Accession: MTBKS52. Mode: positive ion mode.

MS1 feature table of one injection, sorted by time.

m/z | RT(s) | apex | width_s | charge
114.069 | 523 | 5.1e0 | 5 | -
101.506 | 523 | 4.1e0 | 4 | -
111.985 | 523 | 2.7e1 | 19 | -
117.936 | 523 | 8.1e0 | 5 | -
169.981 | 524 | 1.8e1 | 3 | -
165.988 | 524 | 5.1e0 | 5 | -
102.127 | 524 | 5.1e0 | 8 | -
113.019 | 525 | 9.1e0 | 10 | -
393.284 | 525 | 3.0e0 | 5 | -
111.521 | 525 | 2.0e1 | 18 | -
145.930 | 525 | 1.5e1 | 6 | -
126.958 | 525 | 9.1e0 | 5 | -
137.983 | 525 | 4.7e0 | 3 | -
195.901 | 525 | 2.0e0 | 5 | -
143.962 | 526 | 2.1e1 | 5 | -
156.967 | 526 | 2.1e1 | 4 | -
139.996 | 526 | 1.7e1 | 5 | -
140.997 | 526 | 1.1e1 | 8 | -
125.970 | 526 | 5.1e0 | 4 | -
217.875 | 526 | 3.0e0 | 5 | -
158.005 | 526 | 1.7e1 | 12 | -
258.888 | 527 | 1.2e1 | 4 | -
115.964 | 528 | 2.4e1 | 6 | -
100.010 | 528 | 1.1e1 | 5 | -
144.988 | 528 | 5.1e0 | 8 | -
110.519 | 528 | 5.1e0 | 5 | -
102.036 | 528 | 3.0e0 | 5 | -
169.978 | 529 | 1.9e1 | 4 | -
139.990 | 529 | 2.2e1 | 13 | -
111.516 | 529 | 1.4e1 | 5 | -
111.525 | 530 | 2.0e1 | 5 | -
223.990 | 530 | 5.1e0 | 6 | -
112.408 | 530 | 2.0e0 | 3 | -
142.964 | 530 | 8.2e0 | 6 | -
147.967 | 530 | 7.1e0 | 7 | -
155.988 | 530 | 6.1e0 | 4 | -
148.976 | 530 | 3.0e0 | 5 | -
117.960 | 532 | 1.2e1 | 2 | -
112.963 | 532 | 1.5e1 | 8 | -
195.133 | 532 | 2.0e0 | 3 | -
